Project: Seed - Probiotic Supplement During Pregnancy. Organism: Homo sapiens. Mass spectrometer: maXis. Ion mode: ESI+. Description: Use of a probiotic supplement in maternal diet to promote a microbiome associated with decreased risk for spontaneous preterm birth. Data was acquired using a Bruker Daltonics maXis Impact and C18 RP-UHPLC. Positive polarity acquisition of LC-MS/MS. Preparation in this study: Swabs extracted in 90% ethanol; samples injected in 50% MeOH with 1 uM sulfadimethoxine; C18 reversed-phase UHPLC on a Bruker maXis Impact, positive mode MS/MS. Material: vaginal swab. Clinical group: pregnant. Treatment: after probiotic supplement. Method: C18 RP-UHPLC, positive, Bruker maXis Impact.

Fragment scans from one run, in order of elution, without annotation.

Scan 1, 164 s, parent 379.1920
| mass | relative abundance |
| ----- | ----- |
| 130.0625 | 51 |
| 347.1637 | 119 |
| 379.1915 | 999 |

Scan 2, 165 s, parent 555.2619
| mass | relative abundance |
| ----- | ----- |
| 349.1827 | 38 |
| 393.2085 | 319 |
| 394.2144 | 43 |
| 555.2623 | 999 |

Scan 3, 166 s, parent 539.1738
| mass | relative abundance |
| ----- | ----- |
| 419.2245 | 112 |
| 420.2278 | 23 |
| 459.2186 | 12 |
| 539.1742 | 999 |

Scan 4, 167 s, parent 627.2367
| mass | relative abundance |
| ----- | ----- |
| 337.1031 | 9 |
| 540.0102 | 12 |
| 542.0118 | 29 |
| 607.2237 | 11 |
| 624.0334 | 189 |
| 625.0311 | 33 |
| 627.2362 | 999 |

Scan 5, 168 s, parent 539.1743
| mass | relative abundance |
| ----- | ----- |
| 142.9372 | 9 |
| 265.1024 | 7 |
| 309.1293 | 6 |
| 375.1982 | 7 |
| 419.2246 | 162 |
| 420.2272 | 27 |
| 459.2180 | 13 |
| 460.2143 | 5 |
| 539.1740 | 999 |

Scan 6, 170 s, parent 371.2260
| mass | relative abundance |
| ----- | ----- |
| 87.0418 | 44 |
| 89.0575 | 999 |
| 90.0609 | 39 |
| 133.0834 | 628 |
| 134.0866 | 51 |
| 177.1096 | 128 |

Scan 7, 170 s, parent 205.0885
| mass | relative abundance |
| ----- | ----- |
| 100.9884 | 645 |
| 117.0359 | 157 |
| 118.9988 | 154 |
| 126.0415 | 129 |
| 139.0492 | 294 |
| 145.0146 | 999 |
| 161.0628 | 436 |
| 163.0254 | 401 |
| 183.0755 | 245 |
| 189.0412 | 519 |

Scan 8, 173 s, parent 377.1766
| mass | relative abundance |
| ----- | ----- |
| 287.1448 | 35 |
| 305.1551 | 115 |
| 306.1590 | 12 |
| 377.1763 | 999 |

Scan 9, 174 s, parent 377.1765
| mass | relative abundance |
| ----- | ----- |
| 149.0567 | 14 |
| 211.0722 | 34 |
| 253.0867 | 16 |
| 287.1054 | 14 |
| 287.1464 | 35 |
| 305.1551 | 153 |
| 306.1521 | 18 |
| 313.1021 | 27 |
| 377.1759 | 999 |

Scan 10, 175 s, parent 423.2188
| mass | relative abundance |
| ----- | ----- |
| 391.1921 | 150 |
| 392.1966 | 24 |
| 421.1986 | 46 |
| 423.2194 | 999 |

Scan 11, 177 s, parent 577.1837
| mass | relative abundance |
| ----- | ----- |
| 277.0937 | 87 |
| 337.1065 | 96 |
| 365.1429 | 80 |
| 366.1412 | 42 |
| 453.2083 | 62 |
| 481.2613 | 999 |
| 482.2645 | 203 |
| 497.2296 | 267 |
| 498.2262 | 87 |
| 577.1844 | 760 |

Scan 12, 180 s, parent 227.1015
| mass | relative abundance |
| ----- | ----- |
| 100.9887 | 494 |
| 139.0493 | 244 |
| 145.0147 | 999 |
| 161.0619 | 431 |
| 163.0251 | 454 |
| 183.0743 | 241 |
| 189.0408 | 852 |
| 205.0869 | 216 |
| 207.0511 | 309 |
| 227.1017 | 130 |

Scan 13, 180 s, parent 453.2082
| mass | relative abundance |
| ----- | ----- |
| 233.0703 | 32 |
| 277.0975 | 22 |
| 311.0159 | 13 |
| 451.2133 | 214 |
| 453.2080 | 999 |

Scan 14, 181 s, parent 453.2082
| mass | relative abundance |
| ----- | ----- |
| 393.2079 | 315 |
| 394.2115 | 36 |
| 451.2141 | 999 |
| 453.2110 | 86 |

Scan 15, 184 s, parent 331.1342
| mass | relative abundance |
| ----- | ----- |
| 111.0400 | 12 |
| 149.0580 | 24 |
| 243.1194 | 21 |
| 287.1446 | 264 |
| 288.1510 | 18 |
| 289.1491 | 15 |
| 331.1339 | 999 |

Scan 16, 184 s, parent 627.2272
| mass | relative abundance |
| ----- | ----- |
| 367.1157 | 52 |
| 477.9955 | 51 |
| 479.9909 | 46 |
| 507.2762 | 61 |
| 542.0103 | 64 |
| 622.0186 | 49 |
| 623.0255 | 55 |
| 624.0365 | 791 |
| 625.0336 | 164 |
| 627.2272 | 999 |

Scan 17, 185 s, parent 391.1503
| mass | relative abundance |
| ----- | ----- |
| 209.0588 | 437 |
| 211.0749 | 999 |
| 291.1132 | 348 |
| 325.0135 | 566 |
| 347.1597 | 343 |

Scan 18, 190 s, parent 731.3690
| mass | relative abundance |
| ----- | ----- |
| 135.0047 | 19 |
| 569.3209 | 33 |
| 622.0200 | 25 |
| 644.0074 | 23 |
| 731.3674 | 999 |

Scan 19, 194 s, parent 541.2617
| mass | relative abundance |
| ----- | ----- |
| 481.2611 | 66 |
| 482.2619 | 23 |
| 539.2668 | 999 |
| 541.2627 | 436 |

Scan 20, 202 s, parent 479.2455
| mass | relative abundance |
| ----- | ----- |
| 124.9988 | 55 |
| 133.0626 | 127 |
| 181.0480 | 64 |
| 211.0672 | 78 |
| 279.1350 | 248 |
| 280.1417 | 80 |
| 297.1464 | 102 |
| 349.1836 | 51 |
| 454.1993 | 52 |
| 479.2448 | 999 |

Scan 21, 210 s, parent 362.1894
| mass | relative abundance |
| ----- | ----- |
| 111.0398 | 22 |
| 133.0844 | 21 |
| 189.0403 | 49 |
| 218.0981 | 17 |
| 233.0657 | 25 |
| 337.6697 | 19 |
| 359.6808 | 88 |
| 360.1841 | 29 |
| 362.1893 | 999 |

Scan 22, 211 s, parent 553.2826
| mass | relative abundance |
| ----- | ----- |
| 165.0500 | 44 |
| 245.0682 | 47 |
| 393.2056 | 38 |
| 411.1329 | 51 |
| 437.2339 | 52 |
| 438.2329 | 41 |
| 507.2688 | 44 |
| 525.3038 | 37 |
| 551.2948 | 136 |
| 553.2833 | 999 |

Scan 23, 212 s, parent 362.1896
| mass | relative abundance |
| ----- | ----- |
| 89.0573 | 25 |
| 111.0394 | 34 |
| 145.0158 | 49 |
| 189.0396 | 55 |
| 233.0660 | 55 |
| 277.0950 | 56 |
| 359.1779 | 25 |
| 359.6815 | 119 |
| 360.1809 | 32 |
| 362.1894 | 999 |

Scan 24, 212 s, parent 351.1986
| mass | relative abundance |
| ----- | ----- |
| 89.0576 | 999 |
| 133.0828 | 597 |
| 134.0848 | 68 |
| 144.0743 | 150 |
| 177.1104 | 301 |
| 199.0753 | 97 |
| 217.1028 | 88 |
| 259.1171 | 71 |
| 331.1702 | 93 |
| 349.1863 | 89 |

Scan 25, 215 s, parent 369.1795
| mass | relative abundance |
| ----- | ----- |
| 73.0250 | 94 |
| 80.0523 | 140 |
| 89.0567 | 751 |
| 122.0580 | 76 |
| 133.0841 | 999 |
| 144.0749 | 116 |
| 177.1093 | 315 |
| 287.1463 | 80 |
| 349.1839 | 121 |
| 369.1771 | 80 |

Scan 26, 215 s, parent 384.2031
| mass | relative abundance |
| ----- | ----- |
| 89.0566 | 15 |
| 133.0834 | 14 |
| 189.0409 | 19 |
| 218.0965 | 10 |
| 233.0667 | 25 |
| 277.0939 | 14 |
| 381.1925 | 12 |
| 381.6960 | 43 |
| 382.1966 | 10 |
| 384.2024 | 999 |

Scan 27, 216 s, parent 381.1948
| mass | relative abundance |
| ----- | ----- |
| 89.0582 | 167 |
| 133.0844 | 162 |
| 174.0704 | 106 |
| 189.0418 | 169 |
| 196.0827 | 130 |
| 233.0679 | 281 |
| 262.1224 | 115 |
| 277.0957 | 178 |
| 359.1809 | 204 |
| 381.1933 | 999 |

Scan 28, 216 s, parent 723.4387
| mass | relative abundance |
| ----- | ----- |
| 87.0425 | 92 |
| 89.0575 | 597 |
| 131.0673 | 108 |
| 133.0833 | 999 |
| 134.0841 | 68 |
| 175.0916 | 53 |
| 177.1099 | 475 |
| 178.1134 | 49 |
| 221.1353 | 100 |
| 723.4357 | 43 |

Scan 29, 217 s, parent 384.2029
| mass | relative abundance |
| ----- | ----- |
| 89.0573 | 23 |
| 189.0409 | 35 |
| 233.0668 | 22 |
| 234.0710 | 18 |
| 337.6750 | 17 |
| 375.1948 | 16 |
| 381.1910 | 31 |
| 381.6934 | 34 |
| 382.1982 | 20 |
| 384.2029 | 999 |

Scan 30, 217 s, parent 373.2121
| mass | relative abundance |
| ----- | ----- |
| 89.0584 | 999 |
| 133.0824 | 698 |
| 144.0749 | 254 |
| 177.1111 | 487 |
| 221.1326 | 224 |

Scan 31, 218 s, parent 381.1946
| mass | relative abundance |
| ----- | ----- |
| 103.0372 | 738 |
| 131.0716 | 415 |
| 133.0825 | 999 |
| 173.0308 | 727 |
| 189.0414 | 471 |
| 233.0675 | 543 |
| 240.1086 | 471 |
| 335.0992 | 456 |
| 353.1024 | 661 |
| 381.1913 | 789 |

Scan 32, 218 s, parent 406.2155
| mass | relative abundance |
| ----- | ----- |
| 89.0578 | 19 |
| 133.0829 | 12 |
| 189.0412 | 10 |
| 233.0680 | 16 |
| 277.0947 | 11 |
| 381.6931 | 7 |
| 403.2082 | 18 |
| 403.7087 | 33 |
| 404.2094 | 12 |
| 406.2156 | 999 |

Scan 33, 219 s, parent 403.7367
| mass | relative abundance |
| ----- | ----- |
| 89.0575 | 862 |
| 133.0833 | 636 |
| 177.1091 | 445 |
| 189.0413 | 773 |
| 196.0827 | 501 |
| 218.0977 | 661 |
| 233.0667 | 999 |
| 277.0938 | 727 |
| 321.1196 | 447 |
| 381.1952 | 661 |

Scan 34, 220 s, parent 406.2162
| mass | relative abundance |
| ----- | ----- |
| 89.0581 | 24 |
| 133.0833 | 23 |
| 189.0398 | 14 |
| 233.0682 | 17 |
| 277.0936 | 13 |
| 321.1178 | 11 |
| 403.2037 | 17 |
| 403.7089 | 35 |
| 404.2123 | 21 |
| 406.2154 | 999 |

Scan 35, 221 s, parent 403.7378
| mass | relative abundance |
| ----- | ----- |
| 89.0578 | 316 |
| 103.0360 | 999 |
| 133.0833 | 735 |
| 145.0139 | 427 |
| 218.0940 | 383 |
| 233.0646 | 669 |
| 240.1062 | 308 |
| 251.0786 | 227 |
| 259.0828 | 227 |
| 277.0938 | 422 |

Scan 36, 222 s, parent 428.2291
| mass | relative abundance |
| ----- | ----- |
| 89.0573 | 13 |
| 133.0840 | 14 |
| 177.1107 | 10 |
| 189.0408 | 8 |
| 233.0673 | 13 |
| 277.0919 | 9 |
| 425.2192 | 36 |
| 425.7209 | 29 |
| 426.2218 | 11 |
| 428.2287 | 999 |

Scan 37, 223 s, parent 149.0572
| mass | relative abundance |
| ----- | ----- |
| 77.0370 | 289 |
| 78.0407 | 25 |
| 81.0324 | 22 |
| 95.0472 | 58 |
| 105.0312 | 999 |
| 106.0342 | 91 |
| 149.0575 | 145 |

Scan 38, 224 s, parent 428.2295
| mass | relative abundance |
| ----- | ----- |
| 89.0583 | 24 |
| 133.0825 | 21 |
| 207.0513 | 14 |
| 233.0721 | 14 |
| 262.1217 | 16 |
| 277.0914 | 14 |
| 403.7101 | 15 |
| 425.2204 | 51 |
| 425.7206 | 52 |
| 428.2286 | 999 |

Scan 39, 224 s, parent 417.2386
| mass | relative abundance |
| ----- | ----- |
| 89.0575 | 194 |
| 105.0309 | 253 |
| 133.0828 | 203 |
| 144.0737 | 82 |
| 149.0577 | 999 |
| 177.1102 | 104 |
| 205.1302 | 38 |
| 211.0933 | 88 |
| 233.0760 | 341 |
| 234.0801 | 72 |

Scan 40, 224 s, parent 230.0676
| mass | relative abundance |
| ----- | ----- |
| 77.0363 | 89 |
| 100.9880 | 66 |
| 105.0313 | 551 |
| 116.9983 | 62 |
| 145.0143 | 77 |
| 147.9799 | 116 |
| 149.0575 | 164 |
| 160.9887 | 999 |
| 178.9994 | 470 |
| 197.0096 | 224 |

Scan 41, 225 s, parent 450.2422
| mass | relative abundance |
| ----- | ----- |
| 89.0579 | 9 |
| 133.0838 | 13 |
| 177.1096 | 7 |
| 233.0684 | 10 |
| 277.0956 | 8 |
| 425.2227 | 6 |
| 447.2334 | 41 |
| 447.7348 | 31 |
| 448.2365 | 12 |
| 450.2419 | 999 |

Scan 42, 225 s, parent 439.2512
| mass | relative abundance |
| ----- | ----- |
| 89.0571 | 867 |
| 133.0835 | 999 |
| 134.0865 | 66 |
| 144.0743 | 191 |
| 177.1096 | 564 |
| 178.1135 | 73 |
| 221.1359 | 132 |
| 233.0761 | 121 |
| 435.2204 | 59 |
| 437.2338 | 59 |

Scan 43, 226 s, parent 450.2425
| mass | relative abundance |
| ----- | ----- |
| 89.0578 | 14 |
| 133.0838 | 14 |
| 177.1100 | 6 |
| 189.0387 | 6 |
| 233.0676 | 10 |
| 425.2205 | 9 |
| 447.2323 | 54 |
| 447.7346 | 27 |
| 448.2389 | 9 |
| 450.2421 | 999 |

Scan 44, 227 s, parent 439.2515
| mass | relative abundance |
| ----- | ----- |
| 87.0403 | 100 |
| 89.0575 | 949 |
| 133.0837 | 999 |
| 134.0874 | 113 |
| 144.0741 | 207 |
| 166.0881 | 92 |
| 177.1098 | 619 |
| 221.1360 | 127 |
| 233.0757 | 102 |
| 437.2376 | 101 |

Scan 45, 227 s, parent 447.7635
| mass | relative abundance |
| ----- | ----- |
| 89.0581 | 999 |
| 133.0830 | 491 |
| 177.1083 | 591 |
| 189.0417 | 399 |
| 233.0668 | 965 |
| 240.1103 | 579 |
| 262.1252 | 469 |
| 277.0935 | 495 |
| 321.1201 | 459 |
| 425.2193 | 404 |

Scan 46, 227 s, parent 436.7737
| mass | relative abundance |
| ----- | ----- |
| 89.0576 | 999 |
| 103.0364 | 128 |
| 131.0693 | 134 |
| 133.0834 | 804 |
| 135.0978 | 102 |
| 144.0764 | 316 |
| 177.1108 | 371 |
| 233.0732 | 138 |
| 331.1714 | 130 |
| 435.2170 | 189 |

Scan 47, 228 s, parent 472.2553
| mass | relative abundance |
| ----- | ----- |
| 89.0576 | 9 |
| 133.0832 | 8 |
| 177.1094 | 6 |
| 233.0689 | 7 |
| 469.2468 | 41 |
| 469.7486 | 24 |
| 470.2487 | 9 |
| 472.2552 | 999 |

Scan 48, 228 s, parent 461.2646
| mass | relative abundance |
| ----- | ----- |
| 89.0573 | 892 |
| 131.0670 | 54 |
| 133.0832 | 999 |
| 134.0874 | 75 |
| 144.0746 | 316 |
| 166.0874 | 123 |
| 177.1091 | 587 |
| 178.1138 | 65 |
| 221.1351 | 170 |
| 435.2176 | 65 |

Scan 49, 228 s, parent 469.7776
| mass | relative abundance |
| ----- | ----- |
| 89.0574 | 680 |
| 133.0833 | 999 |
| 144.0746 | 463 |
| 177.1102 | 780 |
| 189.0406 | 371 |
| 196.0829 | 399 |
| 233.0669 | 695 |
| 262.1230 | 403 |
| 277.0939 | 418 |
| 447.2332 | 802 |

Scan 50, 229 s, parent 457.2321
| mass | relative abundance |
| ----- | ----- |
| 87.0423 | 89 |
| 89.0575 | 972 |
| 133.0827 | 999 |
| 134.0870 | 81 |
| 144.0749 | 255 |
| 177.1098 | 573 |
| 221.1350 | 154 |
| 375.2008 | 128 |
| 419.2197 | 86 |
| 457.2300 | 265 |

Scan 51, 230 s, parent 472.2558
| mass | relative abundance |
| ----- | ----- |
| 89.0586 | 9 |
| 133.0832 | 9 |
| 144.0747 | 8 |
| 177.1094 | 7 |
| 233.0695 | 7 |
| 277.0924 | 8 |
| 469.2477 | 36 |
| 469.7509 | 29 |
| 470.2506 | 9 |
| 472.2553 | 999 |

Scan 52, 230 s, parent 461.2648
| mass | relative abundance |
| ----- | ----- |
| 89.0574 | 881 |
| 122.0610 | 64 |
| 133.0829 | 999 |
| 134.0881 | 75 |
| 144.0748 | 234 |
| 177.1098 | 564 |
| 178.1137 | 81 |
| 221.1351 | 134 |
| 287.1458 | 73 |
| 435.2178 | 74 |

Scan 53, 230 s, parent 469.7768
| mass | relative abundance |
| ----- | ----- |
| 89.0565 | 818 |
| 102.0654 | 380 |
| 103.0359 | 533 |
| 133.0848 | 999 |
| 177.1090 | 753 |
| 233.0680 | 664 |
| 277.0930 | 522 |
| 284.1329 | 296 |
| 315.1543 | 312 |
| 447.7336 | 310 |

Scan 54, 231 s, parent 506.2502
| mass | relative abundance |
| ----- | ----- |
| 111.0388 | 312 |
| 189.0406 | 191 |
| 195.0527 | 142 |
| 233.0670 | 145 |
| 419.2259 | 178 |
| 437.2338 | 420 |
| 472.2550 | 999 |
| 472.7580 | 463 |
| 473.2577 | 176 |
| 503.2484 | 237 |

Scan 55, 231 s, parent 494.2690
| mass | relative abundance |
| ----- | ----- |
| 89.0569 | 8 |
| 133.0833 | 8 |
| 177.1095 | 5 |
| 491.2600 | 26 |
| 491.7621 | 20 |
| 492.2624 | 8 |
| 494.2690 | 999 |

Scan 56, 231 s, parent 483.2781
| mass | relative abundance |
| ----- | ----- |
| 89.0576 | 818 |
| 133.0835 | 999 |
| 134.0873 | 72 |
| 144.0744 | 339 |
| 166.0871 | 126 |
| 177.1094 | 619 |
| 178.1127 | 65 |
| 199.0925 | 59 |
| 221.1349 | 179 |
| 479.2451 | 70 |

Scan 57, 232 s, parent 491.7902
| mass | relative abundance |
| ----- | ----- |
| 89.0570 | 789 |
| 133.0830 | 999 |
| 144.0745 | 445 |
| 177.1102 | 470 |
| 196.0831 | 300 |
| 218.0973 | 310 |
| 233.0671 | 572 |
| 240.1084 | 248 |
| 277.0938 | 436 |
| 469.2503 | 418 |

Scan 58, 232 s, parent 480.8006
| mass | relative abundance |
| ----- | ----- |
| 87.0417 | 64 |
| 89.0576 | 999 |
| 133.0835 | 957 |
| 134.0871 | 73 |
| 144.0749 | 245 |
| 166.0874 | 153 |
| 177.1103 | 474 |
| 221.1349 | 134 |
| 391.1932 | 81 |
| 479.2439 | 170 |

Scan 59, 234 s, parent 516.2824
| mass | relative abundance |
| ----- | ----- |
| 89.0574 | 7 |
| 133.0836 | 6 |
| 513.2733 | 20 |
| 513.7744 | 16 |
| 514.2741 | 7 |
| 516.2820 | 999 |

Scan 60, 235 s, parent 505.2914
| mass | relative abundance |
| ----- | ----- |
| 89.0576 | 804 |
| 124.0782 | 57 |
| 133.0832 | 999 |
| 134.0865 | 93 |
| 144.0739 | 261 |
| 166.0880 | 115 |
| 177.1091 | 530 |
| 178.1117 | 70 |
| 221.1357 | 140 |
| 435.2143 | 58 |

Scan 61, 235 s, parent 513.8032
| mass | relative abundance |
| ----- | ----- |
| 89.0570 | 756 |
| 133.0835 | 999 |
| 144.0747 | 450 |
| 177.1098 | 482 |
| 221.1355 | 202 |
| 233.0665 | 256 |
| 240.1107 | 189 |
| 277.0932 | 168 |
| 491.2596 | 243 |
| 491.7658 | 196 |

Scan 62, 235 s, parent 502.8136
| mass | relative abundance |
| ----- | ----- |
| 87.0422 | 71 |
| 89.0575 | 999 |
| 103.0350 | 71 |
| 133.0829 | 832 |
| 144.0736 | 373 |
| 166.0872 | 70 |
| 177.1104 | 544 |
| 221.1344 | 123 |
| 479.2408 | 84 |
| 501.2585 | 131 |

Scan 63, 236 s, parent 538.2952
| mass | relative abundance |
| ----- | ----- |
| 133.0832 | 6 |
| 535.2873 | 16 |
| 535.7869 | 12 |
| 536.2892 | 6 |
| 538.2950 | 999 |

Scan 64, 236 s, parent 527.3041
| mass | relative abundance |
| ----- | ----- |
| 87.0418 | 64 |
| 89.0572 | 733 |
| 131.0676 | 58 |
| 133.0833 | 999 |
| 134.0868 | 56 |
| 144.0740 | 379 |
| 166.0872 | 183 |
| 177.1096 | 619 |
| 178.1122 | 64 |
| 221.1354 | 181 |

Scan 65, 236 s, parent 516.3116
| mass | relative abundance |
| ----- | ----- |
| 73.0261 | 180 |
| 80.0525 | 146 |
| 87.0420 | 140 |
| 89.0576 | 854 |
| 102.0653 | 348 |
| 124.0777 | 258 |
| 133.0837 | 999 |
| 146.0914 | 74 |
| 155.0968 | 81 |
| 177.1095 | 235 |

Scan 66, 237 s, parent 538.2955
| mass | relative abundance |
| ----- | ----- |
| 89.0570 | 12 |
| 133.0831 | 15 |
| 177.1100 | 8 |
| 535.2847 | 13 |
| 535.7872 | 12 |
| 538.2947 | 999 |

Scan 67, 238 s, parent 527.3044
| mass | relative abundance |
| ----- | ----- |
| 89.0579 | 883 |
| 133.0830 | 999 |
| 134.0872 | 89 |
| 144.0736 | 405 |
| 166.0884 | 160 |
| 177.1093 | 626 |
| 178.1131 | 92 |
| 188.0991 | 135 |
| 221.1357 | 226 |
| 525.2902 | 111 |

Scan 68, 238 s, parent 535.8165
| mass | relative abundance |
| ----- | ----- |
| 73.0262 | 106 |
| 80.0525 | 116 |
| 87.0420 | 119 |
| 89.0575 | 632 |
| 102.0652 | 337 |
| 124.0783 | 257 |
| 133.0833 | 999 |
| 146.0906 | 111 |
| 155.0967 | 97 |
| 177.1099 | 323 |

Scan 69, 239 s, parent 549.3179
| mass | relative abundance |
| ----- | ----- |
| 89.0572 | 767 |
| 131.0667 | 59 |
| 133.0833 | 999 |
| 134.0873 | 65 |
| 144.0745 | 419 |
| 166.0874 | 239 |
| 177.1096 | 562 |
| 188.1004 | 66 |
| 221.1351 | 188 |
| 331.1729 | 54 |

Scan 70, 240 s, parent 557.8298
| mass | relative abundance |
| ----- | ----- |
| 89.0578 | 602 |
| 133.0837 | 999 |
| 134.0878 | 108 |
| 144.0743 | 486 |
| 166.0878 | 250 |
| 177.1099 | 596 |
| 188.1012 | 122 |
| 233.0684 | 129 |
| 240.1103 | 110 |
| 535.2881 | 154 |

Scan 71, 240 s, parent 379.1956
| mass | relative abundance |
| ----- | ----- |
| 145.0137 | 251 |
| 174.0687 | 192 |
| 189.0413 | 595 |
| 207.0513 | 293 |
| 218.0965 | 215 |
| 233.0661 | 999 |
| 240.1098 | 199 |
| 277.0933 | 539 |
| 321.1211 | 242 |
| 379.1949 | 771 |

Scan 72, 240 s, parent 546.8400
| mass | relative abundance |
| ----- | ----- |
| 89.0573 | 709 |
| 131.0672 | 91 |
| 133.0831 | 999 |
| 144.0742 | 451 |
| 166.0866 | 152 |
| 177.1100 | 488 |
| 221.1358 | 161 |
| 337.1039 | 83 |
| 419.2242 | 56 |
| 545.2830 | 222 |

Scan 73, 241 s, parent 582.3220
| mass | relative abundance |
| ----- | ----- |
| 89.0573 | 6 |
| 133.0836 | 6 |
| 579.3135 | 14 |
| 579.8154 | 11 |
| 582.3219 | 999 |

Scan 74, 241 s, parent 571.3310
| mass | relative abundance |
| ----- | ----- |
| 89.0576 | 690 |
| 131.0674 | 57 |
| 133.0832 | 999 |
| 134.0867 | 74 |
| 144.0742 | 490 |
| 166.0875 | 235 |
| 177.1097 | 573 |
| 178.1128 | 66 |
| 188.1012 | 100 |
| 221.1357 | 166 |

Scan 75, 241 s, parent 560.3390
| mass | relative abundance |
| ----- | ----- |
| 73.0265 | 127 |
| 80.0524 | 160 |
| 87.0419 | 123 |
| 89.0575 | 794 |
| 102.0654 | 364 |
| 124.0783 | 289 |
| 133.0834 | 999 |
| 134.0868 | 78 |
| 155.0962 | 105 |
| 177.1091 | 274 |

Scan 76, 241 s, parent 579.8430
| mass | relative abundance |
| ----- | ----- |
| 89.0578 | 616 |
| 133.0836 | 999 |
| 144.0746 | 640 |
| 166.0883 | 365 |
| 177.1104 | 766 |
| 221.1370 | 241 |
| 262.1208 | 110 |
| 277.0948 | 111 |
| 557.2999 | 191 |
| 578.2885 | 112 |

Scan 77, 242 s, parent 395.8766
| mass | relative abundance |
| ----- | ----- |
| 145.0149 | 369 |
| 189.0410 | 373 |
| 207.0527 | 301 |
| 218.0955 | 186 |
| 233.0674 | 792 |
| 251.0779 | 301 |
| 262.1245 | 160 |
| 277.0942 | 306 |
| 393.8715 | 999 |
| 394.2052 | 599 |

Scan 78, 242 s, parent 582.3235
| mass | relative abundance |
| ----- | ----- |
| 80.0527 | 17 |
| 89.0575 | 89 |
| 102.0654 | 34 |
| 124.0780 | 42 |
| 133.0834 | 159 |
| 146.0915 | 17 |
| 155.0963 | 22 |
| 177.1099 | 60 |
| 579.3126 | 13 |
| 582.3218 | 999 |

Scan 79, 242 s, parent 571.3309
| mass | relative abundance |
| ----- | ----- |
| 89.0575 | 618 |
| 133.0831 | 999 |
| 134.0863 | 72 |
| 144.0749 | 369 |
| 166.0875 | 211 |
| 177.1090 | 625 |
| 188.1005 | 84 |
| 221.1350 | 190 |
| 265.1601 | 87 |
| 569.3163 | 117 |

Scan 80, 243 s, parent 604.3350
| mass | relative abundance |
| ----- | ----- |
| 133.0838 | 7 |
| 601.3258 | 16 |
| 601.8281 | 10 |
| 604.3351 | 999 |

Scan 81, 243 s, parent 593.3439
| mass | relative abundance |
| ----- | ----- |
| 89.0574 | 657 |
| 133.0833 | 999 |
| 134.0871 | 63 |
| 144.0743 | 476 |
| 166.0871 | 249 |
| 177.1096 | 576 |
| 178.1124 | 50 |
| 188.1006 | 103 |
| 221.1360 | 194 |
| 265.1620 | 48 |

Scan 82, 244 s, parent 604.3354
| mass | relative abundance |
| ----- | ----- |
| 89.0573 | 8 |
| 133.0831 | 12 |
| 177.1098 | 6 |
| 601.3267 | 17 |
| 601.8288 | 9 |
| 604.3351 | 999 |

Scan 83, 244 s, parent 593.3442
| mass | relative abundance |
| ----- | ----- |
| 89.0573 | 768 |
| 122.0611 | 80 |
| 133.0833 | 999 |
| 134.0863 | 124 |
| 144.0742 | 656 |
| 166.0875 | 346 |
| 177.1093 | 722 |
| 188.1001 | 115 |
| 221.1352 | 201 |
| 287.1436 | 62 |

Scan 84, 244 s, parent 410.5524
| mass | relative abundance |
| ----- | ----- |
| 73.0264 | 241 |
| 89.0579 | 762 |
| 102.0663 | 345 |
| 124.0784 | 309 |
| 133.0831 | 999 |
| 144.0737 | 273 |
| 177.1103 | 377 |
| 233.0694 | 354 |
| 277.0942 | 281 |
| 408.8792 | 252 |

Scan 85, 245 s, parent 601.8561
| mass | relative abundance |
| ----- | ----- |
| 73.0265 | 75 |
| 80.0525 | 119 |
| 87.0417 | 102 |
| 89.0574 | 662 |
| 102.0652 | 297 |
| 124.0783 | 281 |
| 133.0834 | 999 |
| 146.0912 | 119 |
| 155.0962 | 133 |
| 177.1098 | 330 |

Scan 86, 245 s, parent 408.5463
| mass | relative abundance |
| ----- | ----- |
| 73.0258 | 190 |
| 80.0522 | 150 |
| 87.0419 | 133 |
| 89.0574 | 999 |
| 102.0647 | 190 |
| 124.0782 | 244 |
| 133.0833 | 762 |
| 177.1098 | 422 |
| 349.1820 | 170 |
| 393.2053 | 154 |

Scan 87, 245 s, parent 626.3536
| mass | relative abundance |
| ----- | ----- |
| 89.0583 | 5 |
| 133.0846 | 8 |
| 623.0361 | 15 |
| 623.3458 | 17 |
| 623.8480 | 10 |
| 626.3536 | 999 |

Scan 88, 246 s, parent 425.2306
| mass | relative abundance |
| ----- | ----- |
| 133.0840 | 242 |
| 145.0166 | 152 |
| 189.0427 | 253 |
| 196.0851 | 142 |
| 233.0682 | 552 |
| 251.0790 | 147 |
| 277.0959 | 350 |
| 321.1220 | 152 |
| 423.2253 | 999 |
| 425.2299 | 867 |

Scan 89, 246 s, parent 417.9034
| mass | relative abundance |
| ----- | ----- |
| 73.0267 | 120 |
| 89.0579 | 998 |
| 102.0664 | 320 |
| 124.0796 | 229 |
| 133.0843 | 999 |
| 144.0761 | 135 |
| 152.0574 | 156 |
| 174.0715 | 275 |
| 177.1109 | 518 |
| 233.0693 | 213 |

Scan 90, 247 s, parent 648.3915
| mass | relative abundance |
| ----- | ----- |
| 89.0617 | 5 |
| 133.0895 | 8 |
| 144.0806 | 5 |
| 177.1178 | 5 |
| 645.3815 | 16 |
| 645.8839 | 11 |
| 648.3915 | 999 |

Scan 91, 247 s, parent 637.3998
| mass | relative abundance |
| ----- | ----- |
| 89.0616 | 636 |
| 131.0735 | 60 |
| 133.0894 | 999 |
| 134.0934 | 85 |
| 144.0812 | 553 |
| 166.0952 | 345 |
| 177.1175 | 642 |
| 188.1090 | 163 |
| 221.1460 | 193 |
| 265.1732 | 63 |

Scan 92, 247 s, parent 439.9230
| mass | relative abundance |
| ----- | ----- |
| 89.0618 | 71 |
| 133.0897 | 76 |
| 189.0500 | 141 |
| 207.0607 | 62 |
| 233.0772 | 254 |
| 251.0887 | 62 |
| 277.1064 | 157 |
| 437.9172 | 716 |
| 438.2510 | 539 |
| 439.9228 | 999 |

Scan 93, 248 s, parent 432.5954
| mass | relative abundance |
| ----- | ----- |
| 89.0613 | 869 |
| 133.0898 | 999 |
| 139.0555 | 125 |
| 144.0809 | 337 |
| 152.0634 | 138 |
| 166.0946 | 140 |
| 174.0784 | 229 |
| 177.1178 | 480 |
| 221.1466 | 143 |
| 233.0782 | 143 |

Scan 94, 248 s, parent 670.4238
| mass | relative abundance |
| ----- | ----- |
| 89.0639 | 6 |
| 133.0932 | 8 |
| 144.0851 | 6 |
| 177.1226 | 5 |
| 667.4154 | 16 |
| 667.9161 | 10 |
| 670.4242 | 999 |

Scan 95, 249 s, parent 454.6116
| mass | relative abundance |
| ----- | ----- |
| 89.0639 | 135 |
| 133.0933 | 168 |
| 145.0246 | 96 |
| 189.0551 | 229 |
| 207.0675 | 95 |
| 233.0845 | 407 |
| 251.0952 | 92 |
| 277.1145 | 262 |
| 321.1440 | 106 |
| 452.9401 | 999 |

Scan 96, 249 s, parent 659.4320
| mass | relative abundance |
| ----- | ----- |
| 87.0483 | 56 |
| 89.0639 | 609 |
| 133.0931 | 999 |
| 134.0965 | 73 |
| 144.0849 | 530 |
| 166.0996 | 323 |
| 177.1225 | 587 |
| 178.1253 | 63 |
| 188.1143 | 168 |
| 221.1519 | 186 |

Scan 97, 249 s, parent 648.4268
| mass | relative abundance |
| ----- | ----- |
| 80.0581 | 112 |
| 87.0487 | 113 |
| 89.0640 | 635 |
| 102.0727 | 287 |
| 124.0872 | 311 |
| 133.0930 | 999 |
| 146.1020 | 104 |
| 155.1079 | 140 |
| 177.1227 | 360 |
| 335.1480 | 162 |

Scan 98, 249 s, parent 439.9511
| mass | relative abundance |
| ----- | ----- |
| 73.0320 | 213 |
| 89.0639 | 999 |
| 102.0726 | 190 |
| 124.0872 | 203 |
| 133.0931 | 943 |
| 134.0952 | 96 |
| 177.1220 | 378 |
| 349.2048 | 126 |
| 393.2380 | 191 |
| 437.2669 | 198 |

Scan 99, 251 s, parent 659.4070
| mass | relative abundance |
| ----- | ----- |
| 89.0603 | 713 |
| 133.0876 | 999 |
| 144.0795 | 630 |
| 166.0927 | 271 |
| 177.1149 | 585 |
| 188.1074 | 121 |
| 221.1443 | 217 |
| 287.1547 | 76 |
| 655.8739 | 62 |
| 657.3879 | 119 |

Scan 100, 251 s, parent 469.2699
| mass | relative abundance |
| ----- | ----- |
| 89.0606 | 42 |
| 133.0882 | 51 |
| 144.0796 | 27 |
| 177.1151 | 29 |
| 189.0477 | 43 |
| 233.0759 | 85 |
| 277.1030 | 58 |
| 321.1322 | 27 |
| 467.2641 | 358 |
| 469.2700 | 999 |

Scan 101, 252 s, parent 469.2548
| mass | relative abundance |
| ----- | ----- |
| 89.0575 | 338 |
| 102.0651 | 112 |
| 124.0780 | 109 |
| 133.0834 | 463 |
| 144.0742 | 116 |
| 177.1098 | 264 |
| 233.0681 | 99 |
| 393.2074 | 75 |
| 467.2479 | 342 |
| 469.2535 | 999 |

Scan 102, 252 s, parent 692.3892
| mass | relative abundance |
| ----- | ----- |
| 89.0574 | 81 |
| 102.0651 | 34 |
| 124.0783 | 37 |
| 133.0834 | 170 |
| 146.0912 | 21 |
| 155.0963 | 30 |
| 177.1095 | 82 |
| 221.1357 | 19 |
| 689.3815 | 13 |
| 692.3884 | 999 |

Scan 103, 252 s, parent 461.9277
| mass | relative abundance |
| ----- | ----- |
| 73.0263 | 350 |
| 80.0523 | 228 |
| 87.0419 | 178 |
| 89.0575 | 985 |
| 102.0651 | 405 |
| 124.0783 | 277 |
| 133.0836 | 999 |
| 134.0871 | 75 |
| 146.0912 | 84 |
| 177.1100 | 343 |

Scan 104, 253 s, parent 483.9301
| mass | relative abundance |
| ----- | ----- |
| 89.0576 | 175 |
| 133.0830 | 251 |
| 144.0742 | 59 |
| 177.1096 | 146 |
| 189.0416 | 48 |
| 233.0670 | 80 |
| 277.0938 | 55 |
| 481.9232 | 330 |
| 482.2581 | 265 |
| 483.9293 | 999 |

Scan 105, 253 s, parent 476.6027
| mass | relative abundance |
| ----- | ----- |
| 73.0263 | 234 |
| 80.0524 | 174 |
| 87.0419 | 111 |
| 89.0574 | 866 |
| 102.0651 | 283 |
| 124.0779 | 257 |
| 133.0832 | 999 |
| 144.0743 | 173 |
| 166.0876 | 82 |
| 177.1097 | 381 |

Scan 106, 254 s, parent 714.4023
| mass | relative abundance |
| ----- | ----- |
| 87.0420 | 23 |
| 89.0576 | 117 |
| 102.0652 | 51 |
| 124.0781 | 60 |
| 133.0833 | 246 |
| 146.0909 | 32 |
| 155.0962 | 43 |
| 175.0935 | 16 |
| 177.1095 | 107 |
| 714.4012 | 999 |

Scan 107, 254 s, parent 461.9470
| mass | relative abundance |
| ----- | ----- |
| 73.0265 | 348 |
| 80.0527 | 276 |
| 87.0408 | 127 |
| 89.0575 | 999 |
| 102.0648 | 385 |
| 124.0790 | 265 |
| 133.0834 | 926 |
| 134.0882 | 72 |
| 146.0915 | 93 |
| 177.1096 | 270 |

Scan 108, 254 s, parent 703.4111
| mass | relative abundance |
| ----- | ----- |
| 89.0579 | 594 |
| 133.0833 | 999 |
| 144.0746 | 625 |
| 166.0866 | 332 |
| 177.1098 | 724 |
| 188.1010 | 248 |
| 210.1134 | 134 |
| 221.1361 | 218 |
| 243.1152 | 99 |
| 701.3964 | 140 |

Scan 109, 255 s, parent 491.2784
| mass | relative abundance |
| ----- | ----- |
| 73.0265 | 247 |
| 80.0523 | 161 |
| 87.0416 | 114 |
| 89.0575 | 806 |
| 102.0650 | 334 |
| 124.0781 | 252 |
| 133.0834 | 999 |
| 134.0867 | 85 |
| 144.0737 | 84 |
| 177.1094 | 355 |

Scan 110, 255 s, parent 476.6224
| mass | relative abundance |
| ----- | ----- |
| 73.0263 | 274 |
| 80.0525 | 302 |
| 87.0422 | 179 |
| 89.0572 | 999 |
| 102.0656 | 421 |
| 124.0779 | 360 |
| 131.0664 | 87 |
| 133.0835 | 950 |
| 134.0872 | 80 |
| 177.1103 | 233 |

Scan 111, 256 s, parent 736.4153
| mass | relative abundance |
| ----- | ----- |
| 87.0418 | 36 |
| 89.0577 | 179 |
| 102.0651 | 72 |
| 124.0781 | 73 |
| 133.0833 | 323 |
| 146.0914 | 39 |
| 155.0960 | 46 |
| 177.1097 | 134 |
| 221.1362 | 30 |
| 736.4155 | 999 |

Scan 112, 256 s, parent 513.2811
| mass | relative abundance |
| ----- | ----- |
| 89.0576 | 110 |
| 124.0781 | 33 |
| 133.0836 | 156 |
| 144.0741 | 60 |
| 177.1094 | 104 |
| 221.1360 | 30 |
| 233.0677 | 33 |
| 511.2745 | 222 |
| 511.6092 | 185 |
| 513.2802 | 999 |

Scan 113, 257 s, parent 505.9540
| mass | relative abundance |
| ----- | ----- |
| 73.0264 | 232 |
| 80.0525 | 170 |
| 87.0420 | 153 |
| 89.0576 | 830 |
| 102.0653 | 320 |
| 124.0782 | 275 |
| 133.0836 | 999 |
| 144.0746 | 95 |
| 146.0913 | 95 |
| 177.1098 | 344 |

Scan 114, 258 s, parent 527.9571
| mass | relative abundance |
| ----- | ----- |
| 89.0575 | 149 |
| 102.0650 | 41 |
| 124.0780 | 52 |
| 133.0833 | 214 |
| 144.0742 | 81 |
| 166.0872 | 39 |
| 177.1094 | 130 |
| 525.9498 | 194 |
| 526.2853 | 153 |
| 527.9558 | 999 |

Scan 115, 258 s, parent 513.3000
| mass | relative abundance |
| ----- | ----- |
| 89.0575 | 974 |
| 102.0651 | 334 |
| 124.0780 | 295 |
| 133.0834 | 999 |
| 144.0746 | 256 |
| 146.0915 | 139 |
| 177.1094 | 503 |
| 393.2074 | 134 |
| 437.2320 | 184 |
| 481.2616 | 145 |

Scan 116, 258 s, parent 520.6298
| mass | relative abundance |
| ----- | ----- |
| 73.0264 | 226 |
| 80.0523 | 182 |
| 87.0417 | 130 |
| 89.0575 | 831 |
| 102.0652 | 381 |
| 124.0781 | 270 |
| 133.0834 | 999 |
| 144.0744 | 89 |
| 155.0964 | 84 |
| 177.1098 | 342 |

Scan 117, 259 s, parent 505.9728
| mass | relative abundance |
| ----- | ----- |
| 73.0258 | 340 |
| 80.0523 | 143 |
| 87.0417 | 152 |
| 89.0574 | 905 |
| 102.0654 | 426 |
| 124.0781 | 358 |
| 133.0834 | 999 |
| 146.0920 | 102 |
| 155.0963 | 65 |
| 177.1100 | 325 |

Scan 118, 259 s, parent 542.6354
| mass | relative abundance |
| ----- | ----- |
| 89.0575 | 239 |
| 102.0653 | 82 |
| 124.0781 | 94 |
| 133.0836 | 351 |
| 144.0743 | 114 |
| 166.0879 | 57 |
| 177.1097 | 206 |
| 540.6258 | 167 |
| 540.9603 | 109 |
| 542.6313 | 999 |
